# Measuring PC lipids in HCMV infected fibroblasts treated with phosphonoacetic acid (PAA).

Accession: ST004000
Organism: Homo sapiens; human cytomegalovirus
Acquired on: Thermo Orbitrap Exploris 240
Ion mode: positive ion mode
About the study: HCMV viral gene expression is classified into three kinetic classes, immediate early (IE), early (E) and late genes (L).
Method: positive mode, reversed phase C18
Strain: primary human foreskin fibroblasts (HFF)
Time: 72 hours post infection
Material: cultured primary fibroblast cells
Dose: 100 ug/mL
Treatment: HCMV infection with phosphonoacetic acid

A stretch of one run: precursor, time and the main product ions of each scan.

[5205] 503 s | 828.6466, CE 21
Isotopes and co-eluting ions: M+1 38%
{164.0082, 3}
{184.0733, 100}
{643.5647, 3}
{687.5667, 3}
{785.5441, 6}
{828.6564, 74}

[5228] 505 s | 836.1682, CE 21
{146.9818, 9}
{184.0732, 3}
{203.0850, 3}
{612.6060, 2}
{652.5995, 100}
{653.6035, 39}
{776.5925, 92}
{777.5970, 45}

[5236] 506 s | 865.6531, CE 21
{184.0732, 100}

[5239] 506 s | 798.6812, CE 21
{86.0964, 2}
{184.0732, 100}
{250.2528, 2}
{264.2686, 6}
{618.6172, 4}
{657.5815, 3}
{780.6707, 7}

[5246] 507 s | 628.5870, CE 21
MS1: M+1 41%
{74.0966, 21}
{78.8946, 15}
{88.1121, 25}
{97.9080, 16}
{118.1189, 15}
{194.2387, 15}
{246.7767, 16}
{363.0891, 17}
{445.8362, 17}
{575.0345, 17}
{628.5930, 100}

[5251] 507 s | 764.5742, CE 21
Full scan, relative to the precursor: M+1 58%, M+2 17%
{102.1277, 100}
{764.5740, 39}

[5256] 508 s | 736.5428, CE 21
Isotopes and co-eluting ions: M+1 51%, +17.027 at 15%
{184.0732, 6}
{185.0765, 2}
{187.9711, 1}
{264.2691, 2}
{273.9471, 1}
{320.6663, 1}
{460.5630, 1}
{495.2651, 5}
{521.8376, 1}
{551.3284, 9}
{600.3521, 1}
{607.3903, 10}
{663.4535, 13}
{736.5403, 100}

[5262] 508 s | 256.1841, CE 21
{102.0913, 1}
{194.0091, 5}
{256.1840, 100}

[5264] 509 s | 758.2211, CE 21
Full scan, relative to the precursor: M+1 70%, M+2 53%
{149.0448, 8}
{184.0733, 20}
{221.0844, 8}
{225.0429, 5}
{239.0950, 7}
{281.0511, 16}
{299.0617, 29}
{341.0180, 7}
{355.0699, 13}
{359.0285, 14}
{415.0367, 14}
{429.0885, 15}
{503.1072, 10}
{758.2215, 100}

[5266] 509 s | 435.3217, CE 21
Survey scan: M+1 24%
{53.0509, 37}
{65.9618, 31}
{67.0951, 31}
{261.1158, 33}
{264.1312, 31}
{325.1807, 34}
{435.3260, 100}

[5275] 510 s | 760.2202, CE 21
{149.0450, 3}
{184.0732, 100}
{281.0509, 5}
{299.0616, 12}
{300.0620, 5}
{301.0589, 5}
{355.0698, 3}
{357.0670, 3}
{359.0281, 5}
{361.0265, 3}
{417.0341, 4}
{431.0862, 4}
{505.1052, 4}
{760.2205, 66}

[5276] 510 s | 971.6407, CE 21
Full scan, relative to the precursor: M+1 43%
{146.9819, 3}
{652.5995, 54}
{653.6033, 6}
{776.5925, 65}
{777.5972, 8}
{835.6664, 100}
{836.6746, 11}
{971.6422, 87}

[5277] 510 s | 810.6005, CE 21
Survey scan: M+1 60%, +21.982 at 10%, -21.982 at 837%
{86.0964, 6}
{146.9818, 17}
{184.0733, 49}
{207.9984, 1}
{467.2556, 1}
{605.5499, 6}
{626.5844, 3}
{627.5312, 20}
{627.5888, 7}
{628.5343, 2}
{750.5767, 2}
{751.5117, 15}
{751.5870, 7}
{810.5916, 100}

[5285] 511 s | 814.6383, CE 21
{184.0732, 100}
{185.0769, 9}

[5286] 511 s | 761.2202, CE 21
{184.0732, 100}
{185.0770, 4}
{299.0620, 2}
{301.0586, 2}
{761.2200, 23}

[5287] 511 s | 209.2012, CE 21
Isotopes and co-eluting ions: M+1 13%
{127.1230, 1}
{149.0232, 5}
{167.0340, 1}
{209.2010, 100}

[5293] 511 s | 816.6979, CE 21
{184.0732, 100}
{185.0769, 8}
{186.0775, 3}
{631.5652, 2}

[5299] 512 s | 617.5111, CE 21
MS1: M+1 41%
{617.5107, 100}

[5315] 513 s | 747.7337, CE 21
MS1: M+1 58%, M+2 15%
{102.1277, 29}
{184.0732, 100}
{185.0768, 9}
{262.2530, 16}
{280.2639, 3}
{606.5563, 5}
{610.5907, 3}
{628.6023, 30}
{646.6136, 14}

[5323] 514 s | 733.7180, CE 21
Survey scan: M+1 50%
{86.0962, 3}
{88.1120, 76}
{184.0733, 100}
{185.0769, 14}
{262.2528, 13}
{610.5869, 3}
{628.6026, 20}
{646.6130, 8}
{733.7168, 4}

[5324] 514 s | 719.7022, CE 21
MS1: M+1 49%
{137.9825, 7}
{163.1520, 7}
{184.0733, 100}
{185.0769, 10}
{262.2527, 34}
{276.2105, 7}
{280.2632, 7}
{294.3346, 7}
{339.3219, 7}
{530.5405, 7}
{578.5217, 10}
{610.5952, 6}
{628.6023, 65}
{646.6119, 16}

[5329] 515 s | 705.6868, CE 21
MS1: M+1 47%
{103.0133, 8}
{184.0733, 100}
{185.0768, 8}
{262.2532, 17}
{340.7315, 7}
{352.4284, 8}
{359.6692, 8}
{555.3231, 7}
{571.5683, 8}
{628.6023, 27}
{646.6164, 9}

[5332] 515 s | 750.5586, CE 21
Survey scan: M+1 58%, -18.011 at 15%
{88.1120, 100}
{184.0732, 5}
{607.3895, 2}
{750.5581, 62}

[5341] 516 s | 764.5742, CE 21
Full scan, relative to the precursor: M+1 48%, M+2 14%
{102.1277, 100}
{764.5740, 40}

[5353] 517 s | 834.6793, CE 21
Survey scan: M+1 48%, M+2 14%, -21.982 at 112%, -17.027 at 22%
{834.6788, 100}

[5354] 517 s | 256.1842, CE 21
{125.1072, 1}
{194.0091, 6}
{256.1840, 100}

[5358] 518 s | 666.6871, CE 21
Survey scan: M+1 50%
{102.1276, 100}
{264.2668, 8}
{282.2792, 16}
{299.3045, 4}
{300.2890, 16}
{318.3005, 14}
{327.3361, 5}
{497.2692, 4}
{554.3344, 7}
{565.5662, 22}
{593.5933, 7}
{610.3935, 4}
{630.6152, 8}
{648.6281, 79}

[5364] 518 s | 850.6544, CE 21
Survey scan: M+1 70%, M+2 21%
{146.9815, 1}
{170.1541, 1}
{184.0732, 11}
{188.1645, 1}
{423.3824, 1}
{666.6125, 1}
{667.6205, 2}
{709.6132, 2}
{791.6143, 2}
{850.6535, 100}

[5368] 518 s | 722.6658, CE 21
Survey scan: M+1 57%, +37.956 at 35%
{85.1013, 4}
{88.1120, 4}
{102.1277, 100}
{103.8831, 2}
{184.0734, 2}
{495.2653, 14}
{551.3283, 33}
{552.3276, 4}
{607.3904, 50}
{608.3921, 7}
{663.4532, 46}
{663.5218, 3}
{664.4551, 6}
{722.6642, 11}

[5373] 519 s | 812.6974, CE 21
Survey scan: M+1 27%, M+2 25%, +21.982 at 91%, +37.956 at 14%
{184.0732, 100}
{264.2685, 16}
{265.2720, 9}
{615.6272, 3}
{633.6368, 10}
{651.6484, 2}
{795.6899, 25}

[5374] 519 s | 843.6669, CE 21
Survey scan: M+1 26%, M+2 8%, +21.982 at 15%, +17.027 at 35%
{184.0733, 100}
{185.0769, 10}
{658.5845, 3}
{843.6674, 87}

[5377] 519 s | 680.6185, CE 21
{88.1120, 100}
{309.3262, 4}
{310.3102, 2}
{327.3370, 3}
{593.5974, 14}
{663.4507, 2}
{680.6181, 7}

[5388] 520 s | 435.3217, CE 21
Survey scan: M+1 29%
{257.2262, 28}
{272.9574, 32}
{281.7638, 31}
{340.9233, 36}
{386.0513, 33}
{435.3251, 100}

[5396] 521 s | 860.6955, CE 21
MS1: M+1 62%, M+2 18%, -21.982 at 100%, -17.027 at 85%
{860.6949, 100}

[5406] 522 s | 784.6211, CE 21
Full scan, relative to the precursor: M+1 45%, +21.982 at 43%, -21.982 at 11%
{95.0856, 3}
{184.0732, 44}
{207.9980, 6}
{311.2575, 5}
{339.2891, 11}
{364.2612, 5}
{390.2768, 16}
{392.2923, 6}
{393.3366, 18}
{395.3516, 47}
{421.3672, 16}
{446.3401, 5}
{643.6024, 10}
{784.6265, 100}

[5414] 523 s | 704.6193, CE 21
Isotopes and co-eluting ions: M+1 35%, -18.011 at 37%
{102.1277, 8}
{143.0369, 7}
{143.0443, 4}
{184.0732, 100}
{232.9691, 5}
{242.8060, 5}
{310.3660, 6}
{485.6610, 6}
{537.9525, 5}
{576.5687, 6}
{632.0562, 5}
{704.6163, 24}

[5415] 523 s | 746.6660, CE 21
{102.1277, 24}
{184.0733, 100}
{605.5492, 8}

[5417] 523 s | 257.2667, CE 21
{195.0129, 4}
{196.0049, 1}
{257.2669, 100}

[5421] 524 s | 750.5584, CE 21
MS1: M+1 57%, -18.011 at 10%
{88.1120, 100}
{184.0732, 2}
{750.5580, 62}

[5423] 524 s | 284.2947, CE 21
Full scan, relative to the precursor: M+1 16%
{284.0558, 1}
{284.2946, 100}

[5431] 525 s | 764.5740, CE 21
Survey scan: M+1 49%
{102.1276, 100}
{764.5738, 38}

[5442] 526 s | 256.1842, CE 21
{88.0756, 1}
{125.1071, 1}
{194.0092, 5}
{256.1840, 100}

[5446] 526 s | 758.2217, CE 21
{149.0448, 9}
{184.0733, 100}
{221.0844, 6}
{281.0503, 11}
{299.0616, 27}
{341.0180, 6}
{355.0697, 13}
{359.0283, 11}
{367.3204, 5}
{395.3519, 7}
{415.0376, 11}
{429.0887, 13}
{503.1063, 10}
{758.2219, 95}

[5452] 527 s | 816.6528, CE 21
{86.0964, 2}
{184.0732, 100}
{185.0768, 10}

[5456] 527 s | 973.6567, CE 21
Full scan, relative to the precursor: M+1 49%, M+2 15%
{146.9817, 3}
{654.6153, 52}
{655.6195, 4}
{778.6080, 76}
{779.6134, 7}
{837.6818, 100}
{838.6877, 8}
{973.6575, 89}

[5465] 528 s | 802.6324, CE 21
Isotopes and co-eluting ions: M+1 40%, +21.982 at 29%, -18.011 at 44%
{184.0734, 43}
{185.0769, 5}
{413.2661, 20}
{661.6125, 100}
{662.6165, 5}
{802.6241, 51}

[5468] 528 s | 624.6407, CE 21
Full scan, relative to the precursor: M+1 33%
{88.1120, 100}
{221.0845, 8}
{239.0944, 6}
{262.2529, 11}
{264.2686, 17}
{265.2722, 18}
{266.2749, 7}
{299.3054, 8}
{327.3368, 7}
{513.2564, 7}
{537.5347, 16}
{565.5648, 32}
{606.6091, 37}
{624.6439, 43}

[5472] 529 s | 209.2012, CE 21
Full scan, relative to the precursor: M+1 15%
{149.0233, 5}
{167.0339, 1}
{209.2010, 100}

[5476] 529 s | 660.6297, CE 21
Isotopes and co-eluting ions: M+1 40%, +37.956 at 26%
{154.9852, 8}
{244.1824, 10}
{250.2536, 13}
{262.2528, 55}
{264.2687, 31}
{278.2853, 9}
{283.2635, 13}
{296.7886, 9}
{303.0582, 8}
{407.3002, 10}
{463.4240, 11}
{624.6060, 18}
{642.6173, 100}
{643.5853, 56}

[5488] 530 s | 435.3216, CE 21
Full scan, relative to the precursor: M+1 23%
{211.0986, 18}
{296.1102, 17}
{302.2933, 15}
{325.9107, 17}
{396.0228, 19}
{435.3260, 100}

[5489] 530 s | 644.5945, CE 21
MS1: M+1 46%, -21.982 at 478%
{644.5945, 100}

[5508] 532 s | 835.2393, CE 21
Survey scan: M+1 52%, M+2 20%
{149.0451, 4}
{172.1698, 5}
{221.0846, 5}
{299.0615, 7}
{355.0699, 13}
{356.0702, 17}
{357.0676, 13}
{358.0670, 7}
{361.2738, 7}
{652.5992, 15}
{747.4901, 8}
{748.4928, 4}
{776.5928, 16}
{835.2401, 100}

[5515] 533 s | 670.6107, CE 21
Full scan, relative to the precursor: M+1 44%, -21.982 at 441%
{670.6102, 100}

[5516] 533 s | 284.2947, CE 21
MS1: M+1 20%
{284.0564, 1}
{284.2946, 100}

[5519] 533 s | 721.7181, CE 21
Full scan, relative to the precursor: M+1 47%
{184.0734, 18}
{252.2680, 6}
{264.2687, 83}
{282.2791, 7}
{495.2663, 15}
{551.3281, 30}
{606.5572, 4}
{607.3912, 39}
{612.6093, 14}
{630.6179, 100}
{631.6219, 5}
{648.6276, 39}
{663.4526, 44}
{721.7181, 8}

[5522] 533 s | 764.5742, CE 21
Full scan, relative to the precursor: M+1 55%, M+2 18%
{102.1276, 100}
{764.5739, 37}

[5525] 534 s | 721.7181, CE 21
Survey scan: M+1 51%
{264.2690, 30}
{265.2725, 17}
{495.2661, 28}
{496.2676, 6}
{551.3278, 71}
{552.3298, 10}
{607.3903, 91}
{608.3924, 15}
{630.6201, 10}
{631.6212, 65}
{649.6321, 25}
{663.4536, 100}
{664.4583, 20}
{713.8597, 5}

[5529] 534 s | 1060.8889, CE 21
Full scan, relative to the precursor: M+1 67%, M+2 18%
{413.2658, 9}
{670.6103, 100}
{671.6133, 6}
{1060.8893, 2}

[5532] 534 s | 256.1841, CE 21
{88.0756, 1}
{125.1071, 1}
{194.0093, 6}
{256.1841, 100}

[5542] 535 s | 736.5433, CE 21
{88.1120, 92}
{89.1155, 6}
{184.0728, 4}
{264.2685, 13}
{265.2719, 4}
{495.2666, 3}
{551.3268, 10}
{607.3889, 13}
{630.6174, 8}
{631.6208, 13}
{648.6265, 5}
{649.6318, 6}
{663.4540, 15}
{736.5421, 100}

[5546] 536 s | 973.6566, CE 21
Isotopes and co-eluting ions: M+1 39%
{654.6150, 52}
{655.6203, 5}
{778.6082, 73}
{779.6142, 5}
{837.6815, 100}
{838.6871, 11}
{973.6567, 93}

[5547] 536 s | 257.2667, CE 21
{67.9606, 1}
{105.0848, 1}
{142.1683, 1}
{144.0819, 1}
{182.0732, 1}
{195.0126, 2}
{196.0053, 1}
{203.0851, 4}
{257.2668, 100}

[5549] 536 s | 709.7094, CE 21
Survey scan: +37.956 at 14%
{78.9470, 78}
{165.0557, 78}
{218.8683, 72}
{314.9440, 78}
{360.4401, 75}
{370.3332, 69}
{424.3927, 80}
{463.0149, 80}
{558.9094, 70}
{636.6263, 100}
{657.5836, 79}
{689.4648, 86}
{701.6325, 78}

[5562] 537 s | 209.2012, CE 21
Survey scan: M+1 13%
{149.0234, 4}
{167.0341, 1}
{209.2011, 100}

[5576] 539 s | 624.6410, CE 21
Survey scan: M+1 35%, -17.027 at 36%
{88.1120, 25}
{266.2835, 6}
{281.2968, 3}
{284.2946, 17}
{299.3058, 3}
{302.3048, 5}
{327.3358, 3}
{340.3574, 11}
{537.5360, 3}
{565.5659, 10}
{588.6066, 7}
{606.6177, 100}
{607.6215, 3}

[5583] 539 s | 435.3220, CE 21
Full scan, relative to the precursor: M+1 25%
{68.0614, 27}
{138.0456, 26}
{143.1851, 22}
{185.1151, 26}
{268.7442, 25}
{293.1933, 25}
{349.3859, 25}
{397.7510, 25}
{435.3236, 100}

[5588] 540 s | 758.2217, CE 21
{149.0451, 7}
{184.0733, 80}
{221.0845, 8}
{225.0424, 4}
{239.0946, 6}
{281.0517, 16}
{299.0615, 28}
{341.0183, 9}
{355.0696, 11}
{359.0288, 13}
{415.0366, 13}
{429.0892, 14}
{503.1081, 9}
{758.2215, 100}

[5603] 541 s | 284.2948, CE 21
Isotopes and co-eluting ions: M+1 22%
{284.0563, 1}
{284.2946, 100}

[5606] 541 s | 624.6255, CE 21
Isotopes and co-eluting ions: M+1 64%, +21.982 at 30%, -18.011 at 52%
{88.1120, 26}
{221.0842, 4}
{266.2842, 7}
{282.2790, 4}
{284.2946, 17}
{299.3058, 3}
{302.3054, 6}
{340.3580, 9}
{537.5321, 3}
{565.5659, 11}
{588.6067, 5}
{606.5634, 3}
{606.6177, 90}
{624.6294, 100}

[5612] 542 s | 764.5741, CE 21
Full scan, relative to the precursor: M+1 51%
{102.1277, 100}
{764.5740, 40}

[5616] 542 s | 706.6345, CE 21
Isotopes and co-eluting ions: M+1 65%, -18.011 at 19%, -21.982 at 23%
{85.9890, 7}
{91.0169, 8}
{95.8848, 8}
{100.9601, 8}
{102.0675, 9}
{161.8618, 7}
{184.0732, 100}
{265.0529, 8}
{541.8345, 7}
{553.0436, 8}

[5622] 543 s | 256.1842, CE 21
{88.0756, 1}
{125.1072, 1}
{194.0093, 6}
{256.1841, 100}

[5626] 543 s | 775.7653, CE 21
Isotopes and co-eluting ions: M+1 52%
{96.1077, 7}
{96.9082, 6}
{102.1277, 42}
{184.0734, 100}
{185.0774, 13}
{284.8083, 7}
{392.3175, 7}
{656.6336, 17}
{674.6442, 10}

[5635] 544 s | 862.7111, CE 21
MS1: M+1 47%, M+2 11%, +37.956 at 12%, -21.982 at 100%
{184.0735, 1}
{200.2007, 1}
{203.0852, 1}
{862.7104, 100}

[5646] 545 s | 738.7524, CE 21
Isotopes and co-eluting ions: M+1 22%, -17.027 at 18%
{88.1122, 50}
{102.1277, 100}
{106.1156, 33}
{525.0649, 38}
{609.4009, 42}
{619.6208, 81}
{651.6417, 41}

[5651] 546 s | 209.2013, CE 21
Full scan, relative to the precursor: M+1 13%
{149.0232, 5}
{167.0339, 1}
{209.2010, 100}

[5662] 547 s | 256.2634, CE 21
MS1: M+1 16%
{194.0093, 4}
{256.2633, 100}

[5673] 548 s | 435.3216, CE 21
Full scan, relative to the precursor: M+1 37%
{71.9538, 23}
{83.8737, 22}
{323.0794, 25}
{371.1747, 23}
{435.3252, 100}

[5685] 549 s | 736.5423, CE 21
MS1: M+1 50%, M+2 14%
{88.1121, 61}
{138.9385, 27}
{213.8163, 30}
{243.1716, 31}
{389.0839, 31}
{434.2498, 28}
{552.3331, 44}
{608.3920, 100}
{664.4555, 99}
{729.2012, 35}

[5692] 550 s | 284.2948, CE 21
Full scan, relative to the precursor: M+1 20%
{80.9478, 1}
{284.2946, 100}

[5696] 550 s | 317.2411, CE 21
{67.9864, 17}
{83.0924, 13}
{88.0804, 14}
{102.1276, 100}
{168.0916, 15}
{224.2650, 18}
{299.1617, 21}

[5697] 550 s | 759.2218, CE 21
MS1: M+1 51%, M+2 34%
{149.0450, 8}
{184.0733, 100}
{221.0850, 5}
{281.0523, 9}
{299.0617, 16}
{300.0631, 9}
{355.0695, 5}
{359.0283, 5}
{360.0287, 5}
{415.0352, 5}
{429.0882, 8}
{430.0888, 9}
{504.1092, 7}
{759.2219, 78}

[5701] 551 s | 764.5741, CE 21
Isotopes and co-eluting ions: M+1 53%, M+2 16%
{102.1277, 100}
{764.5740, 36}

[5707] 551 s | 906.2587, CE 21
{149.0448, 6}
{184.0735, 3}
{221.0844, 11}
{225.0429, 7}
{239.0950, 8}
{281.0509, 6}
{295.1039, 4}
{299.0616, 10}
{341.0179, 9}
{355.0700, 33}
{359.0286, 16}
{415.0368, 6}
{429.0887, 29}
{906.2592, 100}

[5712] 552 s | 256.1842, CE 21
{88.0756, 1}
{194.0092, 6}
{256.1841, 100}

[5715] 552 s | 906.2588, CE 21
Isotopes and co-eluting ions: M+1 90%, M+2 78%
{184.0731, 45}
{221.0841, 61}
{225.0429, 40}
{239.0947, 42}
{355.0699, 100}
{356.0702, 93}
{357.0675, 67}
{359.0288, 46}
{360.0275, 49}
{361.0263, 39}
{429.0883, 52}
{430.0892, 69}
{431.0865, 81}
{432.0873, 44}

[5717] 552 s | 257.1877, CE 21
{63.0121, 1}
{82.9299, 1}
{88.0755, 2}
{91.0434, 1}
{116.9397, 1}
{122.9482, 1}
{194.0097, 2}
{195.0126, 3}
{196.0054, 1}
{208.0405, 1}
{257.1875, 100}

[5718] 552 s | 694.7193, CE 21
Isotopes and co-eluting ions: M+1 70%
{102.1276, 100}
{153.0378, 7}
{171.2116, 7}
{226.0601, 8}
{226.8521, 8}
{235.9997, 7}
{309.2763, 8}
{442.6668, 7}
{547.6726, 8}
{593.5951, 18}
{658.2592, 8}
{694.7222, 20}

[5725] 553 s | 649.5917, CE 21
{95.0855, 3}
{102.1277, 3}
{103.9019, 3}
{179.9244, 3}
{310.7042, 3}
{344.2062, 3}
{400.8496, 3}
{403.9556, 3}
{430.0570, 3}
{567.0480, 3}
{624.8218, 3}
{632.6304, 4}
{649.5898, 100}

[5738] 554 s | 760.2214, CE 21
{184.0732, 100}
{299.0614, 3}
{760.2203, 19}

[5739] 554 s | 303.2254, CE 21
{88.1123, 10}
{101.9289, 9}
{102.1276, 100}
{121.8464, 9}
